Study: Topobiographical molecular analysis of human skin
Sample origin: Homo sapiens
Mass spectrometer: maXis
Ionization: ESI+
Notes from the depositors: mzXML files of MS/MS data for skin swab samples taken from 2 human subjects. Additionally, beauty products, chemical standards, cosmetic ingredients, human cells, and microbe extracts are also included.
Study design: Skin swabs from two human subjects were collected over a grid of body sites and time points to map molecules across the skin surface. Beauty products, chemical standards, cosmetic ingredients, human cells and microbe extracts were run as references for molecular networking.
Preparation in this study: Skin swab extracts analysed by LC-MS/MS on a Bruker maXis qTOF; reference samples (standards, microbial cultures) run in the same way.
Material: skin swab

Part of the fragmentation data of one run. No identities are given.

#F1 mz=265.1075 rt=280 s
99.075(154)
101.056(335)
107.085(140)
111.045(147)
123.012(154)
129.021(147)
133.096(140)
135.078(161)
141.164(168)
142.167(140)
147.041(140)
149.043(161)
149.135(154)
159.036(300)
161.037(161)
162.136(175)
166.998(203)
185.011(608)
201.101(203)
202.063(482)
203.020(419)
205.122(154)
217.098(147)
221.028(224)
223.077(161)
229.090(999)
229.208(175)
248.942(231)
249.256(175)
251.093(161)
257.065(873)
263.108(252)
263.158(140)
263.194(140)

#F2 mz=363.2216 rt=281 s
101.058(103)
105.030(117)
106.035(56)
107.068(59)
111.043(210)
129.053(233)
137.093(32)
145.119(193)
147.067(36)
155.067(146)
163.075(223)
163.131(506)
164.075(145)
164.133(67)
173.078(63)
183.099(110)
184.101(32)
201.111(999)
202.112(250)
203.021(44)
217.105(184)
229.090(48)
243.096(31)
245.137(437)
246.141(54)
255.157(154)
265.117(188)
273.170(39)
345.226(200)
346.228(101)

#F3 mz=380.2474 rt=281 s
101.058(49)
107.068(96)
111.041(148)
129.052(78)
145.120(124)
146.123(50)
155.067(101)
163.131(346)
164.135(63)
183.100(34)
184.097(39)
185.113(31)
201.111(999)
202.115(160)
217.105(151)
245.136(437)
246.139(71)
255.158(141)
273.168(131)
274.168(40)
291.176(32)
345.223(391)
346.228(84)
363.235(200)
364.238(30)
365.238(34)

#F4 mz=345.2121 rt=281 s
95.085(35)
105.032(531)
113.097(37)
120.991(33)
149.098(30)
154.977(32)
163.073(999)
164.077(219)
177.084(51)
178.096(30)
185.113(30)
194.162(34)
227.055(33)
232.210(41)
235.069(33)
240.230(93)
250.101(35)
253.069(42)
299.178(30)
327.073(39)
330.071(32)
343.113(309)

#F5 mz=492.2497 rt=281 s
101.059(149)
102.067(59)
111.042(162)
124.077(40)
129.052(105)
133.085(53)
146.092(44)
155.095(36)
161.090(32)
168.106(43)
201.111(233)
202.118(37)
257.134(47)
273.113(31)
273.168(999)
274.171(211)
291.178(34)
314.048(66)
401.214(945)
402.219(183)
403.218(39)
429.130(51)
457.238(31)
473.272(397)
474.276(149)

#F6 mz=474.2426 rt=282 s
101.057(147)
108.032(92)
111.040(130)
112.047(96)
117.070(151)
123.078(176)
124.077(105)
160.989(185)
177.113(143)
178.999(105)
201.009(96)
201.111(525)
224.969(96)
225.091(105)
227.034(101)
229.118(101)
235.063(143)
255.160(126)
263.239(96)
271.082(302)
290.127(96)
296.138(96)
297.062(180)
304.132(201)
312.061(96)
316.282(143)
329.082(109)
336.138(96)
401.213(999)
429.151(138)
431.164(369)
441.245(143)
456.365(109)
457.253(96)
461.250(193)
471.249(189)

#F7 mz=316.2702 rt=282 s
105.032(60)
149.058(270)
150.062(30)
177.089(40)
197.187(56)
214.211(43)
250.250(191)
263.236(32)
280.262(999)
281.265(215)
282.263(31)
292.057(31)
298.271(131)
299.273(33)

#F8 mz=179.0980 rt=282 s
89.037(56)
91.055(58)
97.994(31)
104.057(56)
105.032(341)
105.067(94)
106.037(45)
107.068(37)
115.051(59)
117.068(61)
118.075(198)
123.042(999)
124.047(120)
131.970(34)
135.045(36)
138.094(33)
139.018(33)
146.072(39)
149.038(36)
158.955(33)
161.095(455)
162.098(76)
163.134(41)
165.043(31)
177.089(143)

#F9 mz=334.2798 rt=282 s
105.032(449)
106.034(68)
112.991(43)
118.090(45)
119.083(53)
136.108(47)
137.128(43)
149.058(952)
150.063(320)
151.064(70)
151.146(49)
161.093(49)
163.115(89)
177.089(66)
179.102(104)
191.146(57)
197.018(58)
199.095(75)
207.212(45)
209.062(51)
215.084(45)
237.216(55)
242.024(47)
244.116(51)
245.093(83)
250.249(75)
251.236(57)
268.263(60)
280.262(83)
281.261(75)
298.273(194)
299.271(51)
304.138(47)
316.283(999)
317.288(141)
318.280(81)

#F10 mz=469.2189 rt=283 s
102.068(300)
111.072(344)
111.116(311)
133.086(444)
146.091(566)
149.018(289)
171.138(277)
179.000(377)
181.114(311)
219.029(289)
221.113(289)
222.026(289)
227.125(999)
235.066(400)
245.134(422)
253.073(355)
271.090(555)
278.993(289)
283.089(289)
284.131(277)
285.171(277)
291.111(289)
311.048(444)
321.655(300)
372.055(355)
381.193(355)
428.121(455)
429.157(588)
431.180(300)
431.252(366)
433.172(422)
440.122(300)
444.112(322)
453.244(500)
453.336(366)
456.127(311)

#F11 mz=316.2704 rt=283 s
105.032(77)
149.058(309)
150.062(41)
177.088(47)
197.189(57)
214.217(40)
250.249(134)
263.232(65)
280.262(999)
281.264(119)
282.267(34)
298.271(78)

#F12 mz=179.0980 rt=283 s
97.992(99)
104.062(94)
105.031(583)
106.036(242)
107.070(85)
115.051(90)
117.069(202)
118.072(260)
119.083(108)
122.926(108)
123.042(999)
124.046(81)
129.019(99)
146.075(85)
147.030(90)
147.172(85)
155.996(90)
156.053(175)
161.095(475)
162.101(81)
163.129(175)
164.135(99)
165.037(81)
170.048(242)
173.996(103)
177.088(699)
